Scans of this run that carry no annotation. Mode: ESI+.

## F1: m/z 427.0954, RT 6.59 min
strong (>30%): 105.0311 163.0708 197.0078 215.0170 427.0955
medium (5-30%): 106.0343 178.9976 365.1266 399.1012 425.2036

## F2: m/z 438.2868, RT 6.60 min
strong (>30%): 266.2784 284.2895
medium (5-30%): 105.0312 155.0665 163.0716 267.2824 364.2500 420.2767 435.2634 438.2850

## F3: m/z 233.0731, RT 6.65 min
strong (>30%): 105.0312 178.9976 197.0076 215.0181
medium (5-30%): 95.0463 106.0355 160.9873 198.0095 216.0208
weak (<5%): 117.0004

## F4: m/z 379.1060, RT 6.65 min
strong (>30%): 105.0305 163.0716
medium (5-30%): 164.0749 335.1835 337.1968 353.1924 355.2071 377.3105
weak (<5%): 106.0326 377.2237

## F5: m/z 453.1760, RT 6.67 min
strong (>30%): 453.1753
medium (5-30%): 155.0663 331.1427
weak (<5%): 89.0574 105.0308 111.0425 145.1178 157.0822 163.1291 317.1878

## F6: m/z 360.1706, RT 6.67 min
strong (>30%): 105.0307 163.0715
medium (5-30%): 106.0343 164.0749 178.9974 197.0072 215.0171
weak (<5%): 160.9871

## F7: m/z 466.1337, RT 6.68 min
strong (>30%): 105.0308 149.0562 295.0651 311.0358
medium (5-30%): 163.0240 163.0724 181.0337 197.0088 215.0170 427.0951

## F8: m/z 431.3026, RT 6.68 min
strong (>30%): 253.1881 271.1986
medium (5-30%): 105.0306 147.1131 157.0975 159.1140 163.0721 254.1927 272.2014 413.2954

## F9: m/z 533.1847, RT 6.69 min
strong (>30%): 105.0306 163.0712 362.1178 399.1002 503.1229
medium (5-30%): 215.0168 301.1012 381.0905 504.1270 521.1325

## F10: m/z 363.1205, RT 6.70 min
strong (>30%): 105.0308 163.0713
medium (5-30%): 106.0338 160.9872 164.0745 178.9976 197.0070 215.0170 243.0929
weak (<5%): 95.0465

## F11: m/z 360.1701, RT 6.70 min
strong (>30%): 105.0307 163.0711
medium (5-30%): 106.0341 164.0747 178.9973 197.0070 215.0169
weak (<5%): 160.9869

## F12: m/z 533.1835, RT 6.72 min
strong (>30%): 105.0304 163.0709 301.1008 362.1170 399.0993 503.1214 504.1252
medium (5-30%): 215.0163 381.0889 521.1312

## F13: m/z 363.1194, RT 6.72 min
strong (>30%): 105.0306 163.0710
medium (5-30%): 106.0337 160.9868 164.0740 178.9966 197.0070 215.0166 243.0921
weak (<5%): 95.0462

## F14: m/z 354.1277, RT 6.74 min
strong (>30%): 105.0305 163.0704
medium (5-30%): 106.0330 199.0399
weak (<5%): 164.0726 181.0281 239.0694 277.2070 303.0633 343.0917

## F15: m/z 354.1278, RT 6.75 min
strong (>30%): 105.0305 163.0708
medium (5-30%): 106.0339 199.0403 303.0641
weak (<5%): 77.0358 95.0456 151.1069 164.0732 277.2107

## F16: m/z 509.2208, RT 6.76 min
strong (>30%): 105.0302 163.0709 301.1003 362.1166 399.0987 503.1218
medium (5-30%): 215.0160 381.0891 400.1019 504.1235

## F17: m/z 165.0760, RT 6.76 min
strong (>30%): 105.0321
medium (5-30%): 77.0362 95.0461 106.0347
weak (<5%): 78.0398 96.0498

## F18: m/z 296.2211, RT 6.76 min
strong (>30%): 81.0313 93.0672 95.0465 105.0667 107.0823 133.0980 151.1077 165.1229 197.0068 215.0167

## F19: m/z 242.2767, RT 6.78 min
strong (>30%): 105.0307 178.9962 197.0065 215.0160
medium (5-30%): 95.0453 106.0345 160.9867 216.0195 233.0248 242.2764

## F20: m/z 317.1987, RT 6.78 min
strong (>30%): 105.0300 149.0553
medium (5-30%): 150.0589 317.1988
weak (<5%): 95.0472 106.0332

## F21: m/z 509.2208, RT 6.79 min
strong (>30%): 105.0302 163.0707 301.1000 362.1165 399.0987 503.1210 504.1243
medium (5-30%): 215.0162 381.0893 400.1022

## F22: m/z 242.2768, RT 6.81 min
strong (>30%): 105.0303 178.9964 197.0057 215.0161
medium (5-30%): 95.0458 106.0331 160.9862 163.0720 198.0097 216.0191

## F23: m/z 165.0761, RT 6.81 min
strong (>30%): 95.0460 105.0319
medium (5-30%): 77.0363 106.0350
weak (<5%): 96.0496

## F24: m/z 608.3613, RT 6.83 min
strong (>30%): 133.0849 605.4149 606.4192
medium (5-30%): 89.0588 144.0760 166.0894 177.1109 247.2030 407.1989 451.2244

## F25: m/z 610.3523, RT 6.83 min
strong (>30%): 610.3513
medium (5-30%): 89.0589 133.0846 144.0767 177.1108 407.1993 451.2249 608.0113 608.3465 608.6804

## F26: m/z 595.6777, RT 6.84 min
strong (>30%): 595.6766
medium (5-30%): 89.0589 133.0850 177.1106 301.1519 407.1997 451.2243 593.3362 593.6706 594.0048

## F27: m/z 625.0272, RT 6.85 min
strong (>30%): 622.0208 625.0270
medium (5-30%): 133.0847 539.9984 622.6874 623.0224 623.3560
weak (<5%): 177.1108 407.1993 451.2239

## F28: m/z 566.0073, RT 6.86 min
strong (>30%): 564.0012 564.3358 566.0067
medium (5-30%): 89.0614 133.0883 177.1158 247.2096 407.2100 451.2382 495.2626

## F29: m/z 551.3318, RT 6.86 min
strong (>30%): 549.3254 549.6596 551.3312
medium (5-30%): 89.0615 133.0883 177.1165 247.2108 407.2103 451.2370 495.2639

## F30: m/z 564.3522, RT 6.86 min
strong (>30%): 561.4056 561.4959 562.4084
medium (5-30%): 89.0611 133.0884 177.1164 247.2096 407.2101 451.2375 562.4992

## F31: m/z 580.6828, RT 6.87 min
strong (>30%): 578.6766 579.0098 580.6827
medium (5-30%): 89.0615 133.0883 144.0801 177.1154 247.2100 407.2098 451.2368

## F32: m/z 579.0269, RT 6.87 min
strong (>30%): 89.0614 121.0666 133.0883 144.0800 166.0943 177.1157 247.2103 407.2093 451.2385 495.2636

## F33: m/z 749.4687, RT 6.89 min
strong (>30%): 749.4682
medium (5-30%): 133.0900
weak (<5%): 89.0625 144.0816 166.0955 177.1177 247.2133 291.2404 746.4578 746.9650

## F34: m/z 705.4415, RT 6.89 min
strong (>30%): 705.4412
medium (5-30%): 702.4310
weak (<5%): 133.0901 144.0819 177.1180 247.2130 291.2407 365.1464 702.9355 703.4377

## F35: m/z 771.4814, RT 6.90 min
strong (>30%): 771.4824
medium (5-30%): 133.0899
weak (<5%): 89.0623 144.0816 177.1175 247.2131 291.2401 768.4717 768.9819 769.4919

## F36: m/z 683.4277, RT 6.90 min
strong (>30%): 683.4272
medium (5-30%): 680.4180
weak (<5%): 89.0622 133.0898 177.1177 247.2131 291.2404 451.2423 680.9203 681.4233

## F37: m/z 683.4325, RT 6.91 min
strong (>30%): 683.4329
medium (5-30%): 680.4234
weak (<5%): 89.0631 133.0909 144.0827 177.1190 247.2149 291.2431 680.9259 681.4279

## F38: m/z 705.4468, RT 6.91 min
strong (>30%): 705.4471
medium (5-30%): 702.4367
weak (<5%): 89.0631 133.0911 144.0826 177.1194 247.2152 291.2419 702.9414 703.4429

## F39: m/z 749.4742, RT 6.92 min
strong (>30%): 749.4744
medium (5-30%): 133.0908 746.4646
weak (<5%): 89.0630 144.0829 177.1192 247.2150 291.2430 746.9700 747.4762

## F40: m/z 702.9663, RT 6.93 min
strong (>30%): 89.0628 133.0912 144.0829 166.0968 177.1190 247.2153 291.2427 407.2185 451.2461
medium (5-30%): 495.2738

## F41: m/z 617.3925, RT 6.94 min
strong (>30%): 617.3927
medium (5-30%): 614.3835 614.8860
weak (<5%): 89.0632 133.0912 144.0831 177.1197 247.2153 451.2465 615.3864

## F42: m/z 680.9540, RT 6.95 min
strong (>30%): 89.0633 133.0914 144.0828 166.0975 177.1201 247.2158 291.2432 365.1504 407.2191 451.2465

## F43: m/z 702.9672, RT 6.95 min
strong (>30%): 89.0635 133.0911 144.0833 166.0969 177.1189 247.2154 291.2437 407.2197 451.2465
medium (5-30%): 121.0698

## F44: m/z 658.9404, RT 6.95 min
strong (>30%): 89.0633 133.0912 144.0833 166.0975 177.1194 247.2155 291.2438 407.2195 451.2455 495.2744

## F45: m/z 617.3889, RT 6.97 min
strong (>30%): 617.3887
medium (5-30%): 614.3797
weak (<5%): 89.0625 133.0906 144.0822 247.2140 319.2350 451.2454 614.8812 615.3842

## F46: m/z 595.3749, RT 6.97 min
strong (>30%): 595.3752
medium (5-30%): 592.3660 592.8672
weak (<5%): 89.0626 133.0907 177.1183 247.2137 407.2170 451.2448 593.3685

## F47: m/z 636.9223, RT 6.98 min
strong (>30%): 89.0623 133.0905 144.0827 177.1190 247.2144 291.2411 407.2162 451.2452 633.4364 634.4395

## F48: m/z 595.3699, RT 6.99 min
strong (>30%): 595.3704
medium (5-30%): 592.3603 592.8633
weak (<5%): 89.0620 133.0892 177.1173 247.2124 407.2122 451.2400 593.3661

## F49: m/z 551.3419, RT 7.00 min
strong (>30%): 551.3431
medium (5-30%): 548.3347 548.8364
weak (<5%): 89.0617 133.0894 247.2115 257.1711 407.2142 451.2410 549.3381

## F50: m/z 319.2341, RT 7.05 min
strong (>30%): 319.2337
medium (5-30%): 149.0655
weak (<5%): 81.0737 106.0392 109.1049 150.0676 183.1451 189.0480 227.1106 251.0926

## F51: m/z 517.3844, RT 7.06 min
strong (>30%): 517.3850
weak (<5%): 89.0627 133.0904 449.2697 515.3361

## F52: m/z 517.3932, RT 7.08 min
strong (>30%): 517.3942
weak (<5%): 89.0640 133.0922 177.1218 515.3430 515.3777

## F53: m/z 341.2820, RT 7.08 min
strong (>30%): 341.2824
medium (5-30%): 105.0380 163.0831
weak (<5%): 95.0899 106.0410 164.0864 207.0640 247.0971 251.0934 339.2371

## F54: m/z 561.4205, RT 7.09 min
strong (>30%): 561.4224
weak (<5%): 89.0643 133.0923 144.0831 177.1211 558.3578 558.8514 559.3691

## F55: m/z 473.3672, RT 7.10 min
strong (>30%): 473.3689
weak (<5%): 133.0930 470.2697 471.3154 471.3517

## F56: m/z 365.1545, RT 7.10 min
strong (>30%): 365.1556
medium (5-30%): 233.0811 243.1111 251.0938 359.2830 362.2491 362.7516 363.2646
weak (<5%): 277.1086 341.2755

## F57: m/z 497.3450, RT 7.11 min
strong (>30%): 497.3449
medium (5-30%): 155.0182 494.3359 494.8386 495.3365
weak (<5%): 89.0641 98.9894 133.0928 177.1217 241.2283

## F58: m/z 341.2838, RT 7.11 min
strong (>30%): 339.2380 341.2832
medium (5-30%): 105.0386 163.0842 321.2266
weak (<5%): 207.0611 251.0927 277.1098 322.2306 335.2071

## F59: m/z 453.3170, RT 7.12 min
strong (>30%): 450.3086 453.3170
medium (5-30%): 133.0940 241.2290 450.8100 451.3120
weak (<5%): 89.0649 251.0936 277.1102 371.2304

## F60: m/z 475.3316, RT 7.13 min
strong (>30%): 473.3694 475.3323
medium (5-30%): 472.3231 472.8245

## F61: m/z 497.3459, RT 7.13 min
strong (>30%): 497.3460
medium (5-30%): 155.0195 494.3363 494.8383
weak (<5%): 89.0648 98.9894 133.0935 177.1220 241.2307 495.3410

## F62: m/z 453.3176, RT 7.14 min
strong (>30%): 453.3177
medium (5-30%): 450.3088 450.8116 451.3150
weak (<5%): 89.0649 133.0934 241.2292 251.0932 277.1110 428.2935

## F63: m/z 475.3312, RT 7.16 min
strong (>30%): 473.3692 475.3315
medium (5-30%): 472.3229 472.8243
weak (<5%): 89.0648 133.0933 165.0995 177.1213

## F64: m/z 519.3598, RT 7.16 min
strong (>30%): 517.3979 519.3600
medium (5-30%): 516.3514 516.8535
weak (<5%): 89.0647 133.0926 144.0846 177.1221 289.1771

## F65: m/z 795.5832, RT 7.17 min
strong (>30%): 795.5837
weak (<5%): 133.0942 793.5680

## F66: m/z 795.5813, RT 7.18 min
strong (>30%): 795.5815
weak (<5%): 133.0930 793.5656

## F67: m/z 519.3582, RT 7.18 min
strong (>30%): 517.3961 519.3583
medium (5-30%): 516.3495 516.8513
weak (<5%): 89.0643 133.0928 144.0842 166.0994 177.1217 333.2023

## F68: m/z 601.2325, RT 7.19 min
strong (>30%): 601.2327
medium (5-30%): 233.0904 247.2544 265.2668 283.2776 381.1133 479.1912
weak (<5%): 133.0932 382.1161 480.1931

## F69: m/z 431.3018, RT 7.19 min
strong (>30%): 428.2929 428.7943 429.3407 431.3018
medium (5-30%): 251.0924 271.2179 277.1096 406.2801 429.2996
weak (<5%): 207.0664

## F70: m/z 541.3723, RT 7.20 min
strong (>30%): 541.3727
medium (5-30%): 538.3627
weak (<5%): 89.0639 133.0925 144.0855 166.0985 177.1208 289.1776 538.8639 539.3721

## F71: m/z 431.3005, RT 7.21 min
strong (>30%): 428.2920 428.7939 429.3384 431.3004
medium (5-30%): 89.0634 233.0810 251.0921 277.1074
weak (<5%): 133.0927 271.2192

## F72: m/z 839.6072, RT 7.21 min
strong (>30%): 839.6069
weak (<5%): 133.0928 837.5939

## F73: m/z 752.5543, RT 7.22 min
strong (>30%): 752.5544
weak (<5%): 749.5348

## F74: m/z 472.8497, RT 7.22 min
strong (>30%): 89.0634 133.0921 144.0841 177.1219 207.0647 251.0915 277.1082 333.2036 450.3077
medium (5-30%): 233.0820

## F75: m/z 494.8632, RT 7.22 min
strong (>30%): 89.0638 98.9898 133.0925 144.0849 155.0174 177.1205 251.0937 277.1106 492.3203 492.8231

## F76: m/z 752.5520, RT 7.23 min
strong (>30%): 751.5497 752.5532

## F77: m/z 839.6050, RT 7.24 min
strong (>30%): 839.6056
weak (<5%): 837.5895

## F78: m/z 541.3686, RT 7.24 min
strong (>30%): 541.3696
medium (5-30%): 538.3607 538.8621
weak (<5%): 89.0634 133.0917 144.0843 177.1209 289.1764 333.2029 539.3682

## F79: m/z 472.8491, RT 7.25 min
strong (>30%): 89.0642 133.0925 144.0844 177.1208 207.0620 233.0811 251.0917 277.1077 450.3036 471.3202

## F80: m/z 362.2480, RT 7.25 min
strong (>30%): 362.2483
medium (5-30%): 161.0726 163.0360 189.0521 207.0631 233.0802 251.0927 277.1097 340.2369 340.7363

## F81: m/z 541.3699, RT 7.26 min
strong (>30%): 541.3698
medium (5-30%): 538.3620 538.8632
weak (<5%): 89.0638 133.0919 144.0842 177.1205 289.1802 333.2037 539.3644

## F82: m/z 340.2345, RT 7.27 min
strong (>30%): 340.2349
medium (5-30%): 105.0382 163.0357 163.0841 207.0628 233.0804 251.0932 277.1097 318.2213 321.1369

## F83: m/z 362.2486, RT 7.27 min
strong (>30%): 362.2490
medium (5-30%): 161.0713 163.0360 181.0456 207.0632 233.0813 251.0926 277.1086 321.1367 340.2352

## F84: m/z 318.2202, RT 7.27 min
strong (>30%): 251.0928 318.2201
medium (5-30%): 161.0734 163.0350 183.0872 207.0634 227.1131 233.0802 277.1093 296.2078

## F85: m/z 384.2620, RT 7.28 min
strong (>30%): 384.2635
medium (5-30%): 207.0642 233.0807 251.0925 277.1090 321.1362 362.2493 365.1664
weak (<5%): 161.0742 362.7491

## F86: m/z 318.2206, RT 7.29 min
strong (>30%): 251.0928 318.2213
medium (5-30%): 161.0742 163.0363 183.0875 205.1003 207.0634 233.0813 277.1101 296.2066

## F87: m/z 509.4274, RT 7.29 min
strong (>30%): 89.0638 133.0918 177.1214 507.3510
medium (5-30%): 251.0903 274.1931 289.1757 327.2181 333.2065 483.3046

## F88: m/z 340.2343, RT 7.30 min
strong (>30%): 251.0922 340.2347
medium (5-30%): 105.0385 161.0720 163.0846 189.0521 207.0645 233.0806 277.1089 318.2197

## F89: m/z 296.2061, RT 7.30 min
strong (>30%): 161.0741 163.0364 207.0643 233.0822 251.0927 277.1090 296.2067
medium (5-30%): 183.0870 189.0529 205.1006

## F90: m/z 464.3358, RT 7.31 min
strong (>30%): 89.0645 133.0928 165.0989 177.1204
medium (5-30%): 85.1056 289.1782 296.2089 318.2193 415.2901 433.3035

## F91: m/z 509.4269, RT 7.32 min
strong (>30%): 89.0639 133.0925 177.1205
medium (5-30%): 85.1058 251.0932 327.2167 362.2496 475.3259 483.3113 507.3493

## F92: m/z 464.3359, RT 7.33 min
strong (>30%): 89.0638 133.0926 165.0991
medium (5-30%): 85.1045 166.1009 177.1208 252.1782 318.2220 333.2054 389.2766

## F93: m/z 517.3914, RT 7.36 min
strong (>30%): 517.3944
weak (<5%): 89.0641 133.0923 144.0839 177.1205 333.2046 515.3735

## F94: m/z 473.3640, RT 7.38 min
strong (>30%): 473.3663
weak (<5%): 89.0635 133.0926 207.0630 233.0804 251.0921 277.1102 389.2755 450.3057 471.3467

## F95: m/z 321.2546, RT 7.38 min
strong (>30%): 89.0282 207.0656 251.0902 318.7227 319.2223
medium (5-30%): 163.0355 181.0470 233.0811 277.1062 321.2550

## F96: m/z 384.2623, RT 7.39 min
strong (>30%): 384.2633
medium (5-30%): 163.0350 207.0642 233.0812 251.0923 277.1089 321.1356 362.2474 362.7501
weak (<5%): 271.1412

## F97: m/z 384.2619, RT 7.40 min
strong (>30%): 384.2630
medium (5-30%): 207.0632 233.0806 251.0917 277.1079 362.2481
weak (<5%): 163.0348 293.1581 321.1353 362.7519

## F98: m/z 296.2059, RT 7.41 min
strong (>30%): 207.0635 233.0812 251.0915 277.1084 296.2063
medium (5-30%): 161.0732 163.0347 181.0470 183.0869 189.0526

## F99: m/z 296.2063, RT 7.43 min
strong (>30%): 207.0636 233.0811 251.0912 277.1082 296.2063
medium (5-30%): 161.0734 163.0354 183.0849 189.0533 205.0995

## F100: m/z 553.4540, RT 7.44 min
strong (>30%): 89.0637 133.0925 340.2355 340.7367
medium (5-30%): 85.1052 177.1205 296.2065 318.2208 341.2390
weak (<5%): 183.2195

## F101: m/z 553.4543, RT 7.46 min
strong (>30%): 89.0636 133.0923 177.1200 340.2353 340.7378
medium (5-30%): 85.1048 183.2196 296.2067 318.2209 504.3545

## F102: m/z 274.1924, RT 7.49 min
strong (>30%): 161.0730 163.0356 183.0866 192.9667 207.0633 210.9781 228.9885 233.0809 251.0929 274.1924

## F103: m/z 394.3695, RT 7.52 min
strong (>30%): 85.1051 89.0637 133.0919 151.1042 195.1320
medium (5-30%): 71.0901 177.1214 230.1635 252.1762 377.3458

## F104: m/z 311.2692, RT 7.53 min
strong (>30%): 311.2691
medium (5-30%): 105.0381 149.0448 149.0662
weak (<5%): 93.0725 225.1274

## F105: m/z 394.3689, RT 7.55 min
strong (>30%): 89.0633 133.0922 151.1032 195.1307
medium (5-30%): 71.0884 85.1059 107.0754 177.1201 251.0895 391.7798

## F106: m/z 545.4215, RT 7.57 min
strong (>30%): 545.4223
weak (<5%): 487.3812 503.3486 543.4076

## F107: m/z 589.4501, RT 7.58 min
strong (>30%): 589.4499
weak (<5%): 409.3630 531.4076 547.3734 587.4357

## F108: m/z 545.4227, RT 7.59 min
strong (>30%): 545.4222
weak (<5%): 487.3814 503.3446 543.4052

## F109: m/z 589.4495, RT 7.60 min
strong (>30%): 589.4503
weak (<5%): 409.3600 547.3724 587.4324

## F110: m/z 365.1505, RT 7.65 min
strong (>30%): 365.1508
medium (5-30%): 163.0352 177.0164 207.0609 243.1083 251.0883 277.1075 335.2040 362.7451 363.2532

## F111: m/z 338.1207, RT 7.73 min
strong (>30%): 98.9782 116.9920 145.1096 159.0040 177.0138 338.1193
medium (5-30%): 95.0898 135.0010 159.1233 195.0255

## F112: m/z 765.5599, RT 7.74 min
strong (>30%): 765.5594
weak (<5%): 337.1165 762.4956 762.5759 763.4810 763.5391

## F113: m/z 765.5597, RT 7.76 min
strong (>30%): 765.5595
weak (<5%): 337.1167 449.2682 762.5169 762.5726 763.4800 763.5431

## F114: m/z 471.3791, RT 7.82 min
strong (>30%): 471.3818
medium (5-30%): 453.3514
weak (<5%): 251.0568 261.1183 307.1195 363.1871 383.3462 425.3576 454.3591 469.3587

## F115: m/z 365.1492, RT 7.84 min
strong (>30%): 365.1493
medium (5-30%): 177.0240
weak (<5%): 95.0886 98.9797 109.1058 159.0084

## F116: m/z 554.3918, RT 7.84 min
strong (>30%): 554.3923
weak (<5%): 131.0767 133.0910 175.1420 551.2955 551.3827 551.8834 552.3969

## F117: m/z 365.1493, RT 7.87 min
strong (>30%): 365.1496
medium (5-30%): 105.0372
weak (<5%): 159.0088 177.0250 243.1075

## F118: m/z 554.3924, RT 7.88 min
strong (>30%): 554.3912
weak (<5%): 133.0927 447.3120 551.3831 551.8894 552.3779

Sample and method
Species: Homo sapiens
Acquired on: impact
Method: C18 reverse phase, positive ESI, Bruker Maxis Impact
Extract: methanol-water (1:1)
Material: feces
Clinical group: healthy
Study: SEED Grants - - Fecal
Keywords: GNPS, SEED Grants, Metabolomics, Fecal
Accession: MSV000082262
